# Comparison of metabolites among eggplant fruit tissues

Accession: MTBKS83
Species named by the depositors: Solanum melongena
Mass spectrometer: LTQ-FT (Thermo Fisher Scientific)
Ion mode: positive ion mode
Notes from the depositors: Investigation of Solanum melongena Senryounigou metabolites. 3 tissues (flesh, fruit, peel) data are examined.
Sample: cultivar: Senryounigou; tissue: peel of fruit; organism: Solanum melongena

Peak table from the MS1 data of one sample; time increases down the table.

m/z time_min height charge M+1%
1132.648 31.24 6.5e2 - -
382.030 31.29 1.0e3 - -
379.045 31.29 9.4e2 - -
833.519 31.29 9.1e2 - -
716.578 31.29 6.3e2 - -
379.039 31.33 3.5e3 - -
1119.781 31.33 1.6e3 - -
715.505 31.33 1.1e3 - -
663.242 31.33 1.1e3 - -
1118.854 31.33 1.0e3 - -
377.045 31.33 7.8e2 - -
405.204 31.33 7.4e2 - -
117.589 31.33 6.0e2 - -
540.948 31.37 2.2e3 - -
810.827 31.37 1.3e3 - -
610.234 31.37 6.7e2 - -
609.307 31.42 2.6e3 - -
709.481 31.42 1.2e3 - -
663.272 31.42 1.2e3 - -
378.016 31.46 2.1e3 - -
663.312 31.46 1.7e3 - -
357.268 31.46 1.1e3 - -
811.443 31.46 1.1e3 - -
380.025 31.46 9.9e2 - -
1119.644 31.50 1.2e3 - -
811.377 31.58 1.4e3 - -
485.271 31.58 1.1e3 - -
982.626 31.62 3.3e3 1 69
877.332 31.62 2.8e3 - -
268.575 31.65 2.9e3 - -
877.385 31.65 2.7e3 - -
269.065 31.65 2.6e3 - -
646.125 31.65 2.0e3 - -
931.374 31.65 1.9e3 - -
1139.737 31.65 1.9e3 - -
646.081 31.65 1.8e3 - -
134.537 31.65 1.4e3 - -
644.130 31.65 1.3e3 - -
1139.568 31.65 1.2e3 - -
537.125 31.69 3.9e3 - -
268.573 31.69 3.8e3 - -
316.271 31.69 3.6e3 - -
1494.814 31.69 3.3e3 - -
269.067 31.69 3.3e3 - -
269.093 31.69 3.0e3 - -
269.091 31.69 3.0e3 - -
134.541 31.69 2.8e3 - -
1124.708 31.69 2.6e3 - -
877.409 31.69 2.4e3 - -
810.393 31.69 2.2e3 - -
877.302 31.69 2.0e3 1 70
584.312 31.69 2.0e3 - -
378.015 31.69 1.8e3 - -
877.432 31.69 1.4e3 - -
316.277 31.72 3.6e3 - -
316.274 31.72 3.4e3 - -
292.173 31.72 2.4e3 - -
316.290 31.76 3.1e3 - -
714.605 31.76 1.8e3 - -
378.045 31.76 1.7e3 - -
1123.599 31.76 1.2e3 - -
269.060 31.76 9.8e2 - -
646.138 31.79 1.4e3 - -
1123.509 31.79 9.4e2 - -
357.266 31.86 1.1e3 - -
379.031 31.86 8.3e2 - -
485.255 31.86 7.0e2 - -
236.184 31.90 2.6e3 - -
626.280 31.90 1.4e3 - -
1102.540 31.90 1.1e3 - -
382.029 31.90 8.3e2 - -
508.340 31.94 2.4e3 - -
541.281 31.94 1.6e3 - -
1118.552 31.94 1.2e3 - -
376.053 31.94 1.0e3 - -
680.297 31.94 9.6e2 - -
552.330 31.98 3.8e3 - -
502.314 31.98 2.8e3 - -
811.445 31.98 1.1e3 - -
304.641 32.03 1.6e3 - -
663.311 32.03 1.4e3 - -
610.299 32.03 9.1e2 - -
469.354 32.07 3.6e3 - -
810.393 32.07 1.5e3 - -
1118.635 32.11 1.7e3 - -
266.234 32.11 1.1e3 - -
378.057 32.11 6.5e2 - -
378.016 32.16 2.0e3 - -
522.355 32.16 1.5e3 - -
663.243 32.16 1.2e3 - -
663.259 32.16 8.9e2 - -
811.330 32.16 6.5e2 - -
540.947 32.20 3.7e3 - -
663.273 32.20 1.1e3 - -
379.025 32.20 8.4e2 - -
117.589 32.20 8.0e2 - -
304.647 32.20 7.8e2 - -
1118.775 32.28 2.7e3 - -
376.048 32.28 1.7e3 - -
1124.736 32.28 1.3e3 - -
1101.825 32.28 1.1e3 - -
610.234 32.28 9.1e2 - -
189.015 32.28 8.0e2 - -
810.984 32.28 7.7e2 - -
469.335 32.28 7.6e2 - -
714.468 32.28 7.0e2 - -
609.266 32.33 2.3e3 1 35
391.285 32.33 1.5e3 - -
1119.556 32.33 7.9e2 - -
405.447 32.33 5.6e2 - -
380.011 32.33 4.6e2 - -
810.829 32.37 1.3e3 - -
811.463 32.37 7.6e2 - -
357.256 32.37 7.3e2 - -
266.228 32.37 6.2e2 - -
378.016 32.46 2.4e3 - -
381.035 32.46 2.0e3 - -
378.048 32.46 1.3e3 - -
382.029 32.46 9.2e2 - -
810.484 32.46 7.3e2 - -
1133.704 32.46 6.7e2 - -
378.044 32.50 1.8e3 - -
304.634 32.50 1.6e3 - -
236.178 32.50 6.4e2 - -
376.011 32.50 4.7e2 - -
540.612 32.54 3.9e3 - -
1102.614 32.54 1.5e3 - -
810.895 32.54 1.2e3 - -
708.470 32.54 1.1e3 - -
540.593 32.54 1.0e3 - -
1120.782 32.54 9.3e2 - -
378.055 32.54 5.6e2 - -
357.260 32.60 6.6e2 - -
609.218 32.60 5.3e2 - -
810.460 32.64 1.8e3 - -
357.268 32.64 1.5e3 - -
380.038 32.64 1.4e3 - -
380.042 32.64 1.1e3 - -
378.050 32.64 9.1e2 - -
609.267 32.68 2.2e3 - -
1140.746 32.68 7.1e2 - -
665.256 32.68 5.6e2 - -
308.000 32.73 9.5e2 - -
1123.549 32.73 8.6e2 - -
714.441 32.73 6.4e2 - -
188.017 32.77 1.2e3 - -
198.185 32.77 1.1e3 - -
1101.821 32.77 7.7e2 - -
235.176 32.81 2.3e3 - -
665.303 32.81 1.5e3 - -
686.482 32.81 7.1e2 - -
228.195 32.86 1.4e3 - -
810.392 32.86 1.2e3 - -
1123.817 32.86 7.7e2 - -
682.344 32.90 3.2e3 1 32
1123.706 32.90 2.8e3 - -
609.268 32.90 2.0e3 - -
376.019 32.90 1.8e3 - -
1119.779 32.90 1.8e3 - -
665.287 32.90 1.6e3 - -
1123.732 32.90 1.3e3 - -
666.307 32.90 1.0e3 - -
1120.830 32.90 9.6e2 - -
702.507 32.90 9.2e2 - -
1132.794 32.90 7.8e2 - -
609.319 32.90 7.5e2 - -
1139.784 32.90 7.2e2 - -
811.329 32.90 5.6e2 - -
1118.637 32.94 1.7e3 - -
609.242 32.94 1.3e3 - -
665.348 32.94 1.1e3 - -
1132.832 32.94 7.9e2 - -
357.285 32.94 7.4e2 - -
1124.783 32.94 6.4e2 - -
228.196 32.99 2.8e3 - -
1102.628 32.99 1.2e3 - -
1132.708 32.99 9.2e2 - -
378.057 32.99 6.4e2 - -
811.919 33.03 3.2e3 - -
357.268 33.03 1.9e3 - -
377.042 33.03 1.6e3 - -
380.022 33.03 1.3e3 - -
117.589 33.03 1.1e3 - -
559.854 33.03 6.1e2 - -
236.184 33.07 2.7e3 - -
546.319 33.07 1.4e3 - -
679.333 33.07 1.2e3 - -
377.031 33.07 9.3e2 - -
1119.695 33.11 2.8e3 - -
1140.576 33.11 1.0e3 - -
405.205 33.11 6.3e2 - -
1124.738 33.15 1.0e3 - -
357.774 33.15 9.9e2 - -
756.576 33.15 8.5e2 - -
551.342 33.15 6.5e2 - -
378.016 33.19 2.0e3 - -
376.019 33.19 1.8e3 - -
470.357 33.19 1.2e3 - -
378.039 33.24 3.4e3 - -
357.267 33.24 2.3e3 - -
626.277 33.24 1.1e3 - -
811.444 33.24 6.9e2 - -
610.234 33.24 6.8e2 - -
810.851 33.28 1.3e3 - -
714.454 33.28 9.6e2 - -
1123.552 33.28 7.9e2 - -
541.281 33.32 2.4e3 - -
235.177 33.32 2.1e3 - -
716.508 33.32 7.1e2 - -
1132.656 33.32 5.9e2 - -
1123.733 33.37 1.2e3 - -
304.646 33.37 7.9e2 - -
378.050 33.41 9.0e2 - -
610.300 33.41 7.4e2 - -
778.553 33.41 7.3e2 - -
266.233 33.45 2.2e3 - -
1101.640 33.45 1.4e3 - -
711.497 33.45 1.3e3 - -
1102.539 33.49 8.3e2 - -
1124.598 33.49 6.9e2 - -
236.184 33.53 2.3e3 - -
1123.511 33.53 1.1e3 - -
716.593 33.53 6.8e2 - -
411.251 33.57 1.8e3 - -
1119.778 33.57 1.8e3 - -
376.019 33.57 1.7e3 - -
188.017 33.57 9.2e2 - -
236.185 33.62 1.4e3 - -
357.277 33.62 9.7e2 - -
469.338 33.62 8.4e2 - -
357.251 33.62 7.5e2 - -
647.307 33.66 1.3e3 - -
716.489 33.66 7.7e2 - -
1132.791 33.66 7.5e2 - -
376.019 33.70 1.8e3 - -
714.442 33.70 1.3e3 - -
626.280 33.70 1.1e3 - -
1120.785 33.70 9.3e2 - -
810.482 33.70 8.3e2 - -
338.680 33.75 2.9e3 - -
267.236 33.75 2.7e3 - -
347.197 33.75 2.4e3 - -
347.193 33.75 2.4e3 - -
418.223 33.75 2.1e3 - -
1148.599 33.75 2.0e3 - -
660.385 33.75 1.5e3 - -
1119.638 33.75 1.5e3 - -
515.333 33.75 1.5e3 - -
1121.731 33.75 1.3e3 - -
715.332 33.75 1.3e3 - -
266.226 33.75 1.3e3 - -
1132.708 33.75 1.2e3 - -
1147.759 33.75 1.2e3 - -
353.268 33.79 3.2e3 - -
778.538 33.79 2.1e3 - -
387.180 33.79 1.8e3 - -
1140.617 33.79 1.6e3 - -
1123.770 33.79 1.0e3 - -
1124.738 33.79 8.3e2 - -
379.032 33.79 7.4e2 - -
280.248 33.83 2.4e3 - -
378.015 33.83 2.1e3 1 28
1494.826 33.83 1.7e3 - -
665.303 33.83 1.4e3 - -
266.238 33.83 1.0e3 - -
266.228 33.87 1.6e3 - -
810.326 33.87 1.3e3 - -
834.522 33.87 1.2e3 - -
665.349 33.87 1.2e3 - -
1123.552 33.87 9.0e2 - -
1140.704 33.92 1.2e3 - -
266.224 33.92 9.0e2 - -
682.343 33.96 4.1e3 - -
266.234 33.96 3.7e3 - -
376.018 33.96 1.6e3 - -
1101.578 33.96 1.2e3 - -
666.338 33.96 1.2e3 - -
1118.598 33.96 1.2e3 1 55
811.377 33.96 1.0e3 - -
188.017 33.96 9.5e2 - -
811.462 33.96 8.9e2 - -
376.054 33.96 8.9e2 - -
1140.746 33.96 8.5e2 - -
716.594 34.00 1.2e3 - -
1123.595 34.00 9.6e2 - -
357.272 34.04 1.6e3 - -
1123.739 34.04 1.1e3 - -
357.251 34.04 1.0e3 - -
714.673 34.04 7.1e2 - -
757.558 34.08 1.1e3 - -
687.495 34.08 9.4e2 - -
357.285 34.08 8.7e2 - -
1118.773 34.13 3.0e3 - -
1124.712 34.13 1.9e3 - -
1118.853 34.13 1.5e3 - -
1119.640 34.13 1.3e3 - -
1101.826 34.13 1.2e3 - -
811.444 34.13 1.1e3 - -
610.232 34.13 8.8e2 - -
610.248 34.13 7.2e2 - -
559.855 34.13 6.2e2 - -
1139.702 34.17 1.6e3 - -
810.896 34.17 1.3e3 - -
357.255 34.17 1.3e3 - -
540.593 34.17 9.5e2 - -
357.261 34.17 8.6e2 - -
469.354 34.21 3.6e3 - -
376.019 34.21 2.1e3 - -
391.284 34.21 1.9e3 - -
696.541 34.21 1.8e3 - -
625.249 34.21 8.3e2 - -
1140.557 34.21 6.1e2 - -
504.317 34.25 3.1e3 - -
1429.102 34.25 1.6e3 - -
728.524 34.25 9.2e2 - -
188.018 34.25 7.4e2 - -
469.280 34.29 2.8e3 - -
708.468 34.29 1.3e3 - -
626.280 34.29 1.1e3 - -
357.251 34.29 1.0e3 - -
357.778 34.29 6.5e2 - -
1118.898 34.29 6.3e2 - -
378.016 34.33 2.0e3 - -
810.828 34.33 9.3e2 - -
380.027 34.33 9.3e2 - -
379.027 34.33 8.3e2 - -
189.015 34.33 7.9e2 - -
117.589 34.33 6.8e2 - -
357.286 34.33 6.7e2 - -
376.014 34.33 5.1e2 - -
405.204 34.41 7.9e2 - -
515.322 34.46 3.8e3 - -
541.281 34.46 2.5e3 - -
686.483 34.46 1.1e3 - -
1102.824 34.46 6.9e2 - -
714.469 34.50 1.8e3 1 61
1101.785 34.54 2.1e3 - -
1147.759 34.54 1.4e3 - -
757.558 34.54 1.3e3 - -
850.545 34.54 1.2e3 - -
1102.580 34.54 9.0e2 - -
609.320 34.54 7.3e2 - -
357.263 34.54 6.4e2 - -
378.038 34.58 3.2e3 - -
236.184 34.58 2.6e3 - -
1428.098 34.58 1.4e3 - -
1132.832 34.58 1.2e3 - -
714.624 34.58 1.2e3 - -
715.457 34.58 9.8e2 - -
405.197 34.58 9.2e2 - -
304.644 34.58 8.5e2 - -
381.036 34.62 2.1e3 - -
716.543 34.62 1.2e3 - -
702.508 34.62 9.7e2 - -
236.177 34.62 6.4e2 - -
810.393 34.66 1.5e3 - -
611.287 34.66 1.2e3 - -
470.357 34.66 1.1e3 - -
810.349 34.66 1.0e3 - -
610.299 34.66 8.7e2 - -
610.309 34.66 8.2e2 - -
711.496 34.70 1.6e3 - -
726.507 34.70 1.4e3 - -
559.343 34.70 9.9e2 - -
1102.536 34.70 9.8e2 - -
714.654 34.70 9.7e2 - -
1119.559 34.70 8.8e2 - -
1123.595 34.70 8.2e2 - -
715.487 34.74 2.9e3 1 26
378.016 34.74 2.1e3 - -
756.578 34.74 9.3e2 - -
1132.664 34.74 6.2e2 - -
1119.782 34.78 1.7e3 - -
677.317 34.78 1.5e3 - -
1118.856 34.78 1.2e3 1 61
1123.759 34.78 9.0e2 - -
1140.618 34.78 7.9e2 - -
541.281 34.82 2.4e3 - -
834.521 34.82 1.4e3 - -
779.541 34.82 9.8e2 - -
714.454 34.86 1.5e3 - -
1119.644 34.90 1.3e3 - -
810.852 34.90 9.4e2 - -
723.497 34.90 8.6e2 - -
1118.814 34.94 3.3e3 1 67
377.041 34.94 2.1e3 - -
376.018 34.94 2.0e3 - -
304.649 34.94 8.2e2 - -
715.441 34.94 5.8e2 - -
378.039 34.98 3.5e3 - -
485.264 34.98 1.7e3 - -
1101.644 34.98 1.2e3 - -
609.267 35.02 2.1e3 - -
960.590 35.02 2.1e3 - -
238.128 35.02 2.0e3 - -
609.229 35.02 1.5e3 - -
304.641 35.02 1.4e3 - -
476.213 35.02 1.1e3 - -
467.277 35.05 3.6e3 - -
1118.773 35.05 3.6e3 - -
